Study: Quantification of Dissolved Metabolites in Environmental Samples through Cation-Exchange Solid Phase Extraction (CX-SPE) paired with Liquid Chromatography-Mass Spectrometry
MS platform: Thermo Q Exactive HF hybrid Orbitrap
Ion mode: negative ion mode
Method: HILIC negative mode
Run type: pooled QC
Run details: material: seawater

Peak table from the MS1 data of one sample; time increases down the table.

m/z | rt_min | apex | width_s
251.096 | 1.37 | 2.5e5 | 6
212.019 | 1.37 | 1.1e5 | 13
253.083 | 1.37 | 5.8e4 | 5
279.127 | 1.37 | 5.1e4 | 5
151.051 | 1.37 | 4.6e4 | 31
298.130 | 1.37 | 4.5e4 | 4
247.138 | 1.39 | 1.4e5 | 6
93.019 | 1.39 | 9.2e4 | 11
233.122 | 1.39 | 5.8e4 | 4
279.161 | 1.39 | 5.7e4 | 9
223.029 | 1.39 | 5.6e4 | 6
208.147 | 1.39 | 5.4e4 | 4
309.172 | 1.39 | 5.2e4 | 5
239.129 | 1.40 | 1.4e5 | 10
207.139 | 1.40 | 1.3e5 | 7
165.040 | 1.40 | 1.3e5 | 12
125.035 | 1.40 | 1.1e5 | 12
168.989 | 1.40 | 1.0e5 | 7
152.046 | 1.40 | 7.8e4 | 9
255.070 | 1.40 | 7.6e4 | 8
221.154 | 1.40 | 7.5e4 | 12
212.979 | 1.40 | 7.0e4 | 5
150.030 | 1.40 | 6.7e4 | 9
225.052 | 1.40 | 6.5e4 | 8
68.024 | 1.40 | 6.4e4 | 11
142.040 | 1.40 | 5.7e4 | 9
135.030 | 1.40 | 5.7e4 | 9
211.062 | 1.40 | 5.1e4 | 10
236.105 | 1.40 | 4.5e4 | 6
224.056 | 1.42 | 3.2e5 | 7
209.154 | 1.42 | 3.1e5 | 10
61.001 | 1.42 | 3.0e5 | 8
227.990 | 1.42 | 2.9e5 | 8
281.119 | 1.42 | 1.6e5 | 9
247.097 | 1.42 | 1.5e5 | 12
149.027 | 1.42 | 1.4e5 | 8
351.037 | 1.42 | 1.1e5 | 8
195.139 | 1.42 | 1.0e5 | 9
298.072 | 1.42 | 9.0e4 | 6
197.154 | 1.42 | 7.8e4 | 7
165.077 | 1.42 | 7.7e4 | 12
169.061 | 1.42 | 6.3e4 | 4
329.140 | 1.42 | 6.0e4 | 11
325.109 | 1.42 | 5.0e4 | 11
176.082 | 1.42 | 4.7e4 | 8
237.092 | 1.44 | 2.2e5 | 7
177.077 | 1.44 | 1.8e5 | 14
193.086 | 1.44 | 1.4e5 | 7
315.070 | 1.44 | 1.3e5 | 7
229.017 | 1.44 | 1.3e5 | 5
299.129 | 1.44 | 1.1e5 | 11
191.046 | 1.44 | 1.0e5 | 6
269.140 | 1.44 | 1.0e5 | 7
281.082 | 1.44 | 8.6e4 | 6
135.055 | 1.44 | 7.9e4 | 11
249.150 | 1.44 | 7.3e4 | 7
331.156 | 1.44 | 6.9e4 | 7
61.027 | 1.44 | 6.7e4 | 6
311.094 | 1.44 | 6.6e4 | 6
283.135 | 1.44 | 6.5e4 | 12
281.140 | 1.44 | 6.2e4 | 9
291.161 | 1.44 | 6.1e4 | 9
235.061 | 1.44 | 6.0e4 | 8
227.120 | 1.44 | 5.0e4 | 15
303.070 | 1.44 | 4.8e4 | 6
315.161 | 1.44 | 4.6e4 | 10
317.104 | 1.44 | 4.6e4 | 10
343.119 | 1.44 | 4.6e4 | 6
331.065 | 1.44 | 4.5e4 | 10
117.045 | 1.44 | 4.3e4 | 7
341.140 | 1.44 | 4.2e4 | 9
278.119 | 1.45 | 3.1e5 | 7
124.051 | 1.45 | 3.0e5 | 20
122.035 | 1.45 | 2.5e5 | 13
159.067 | 1.45 | 2.4e5 | 18
224.093 | 1.45 | 2.3e5 | 7
108.056 | 1.45 | 2.1e5 | 11
187.133 | 1.45 | 2.1e5 | 7
162.067 | 1.45 | 1.6e5 | 14
172.062 | 1.45 | 1.6e5 | 15
134.071 | 1.45 | 1.6e5 | 12
277.145 | 1.45 | 1.6e5 | 12
189.078 | 1.45 | 1.5e5 | 12
273.114 | 1.45 | 1.4e5 | 11
271.134 | 1.45 | 1.3e5 | 10
233.020 | 1.45 | 1.3e5 | 7
161.082 | 1.45 | 1.1e5 | 10
289.054 | 1.45 | 1.1e5 | 6
226.994 | 1.45 | 9.3e4 | 8
317.140 | 1.45 | 8.9e4 | 9
104.024 | 1.45 | 8.9e4 | 10
109.051 | 1.45 | 8.6e4 | 11
156.056 | 1.45 | 7.7e4 | 18
267.161 | 1.45 | 7.1e4 | 10
327.125 | 1.45 | 6.5e4 | 10
313.109 | 1.45 | 6.1e4 | 9
223.134 | 1.45 | 6.0e4 | 8
148.062 | 1.45 | 5.9e4 | 9
137.046 | 1.45 | 5.5e4 | 8
93.045 | 1.45 | 5.2e4 | 7
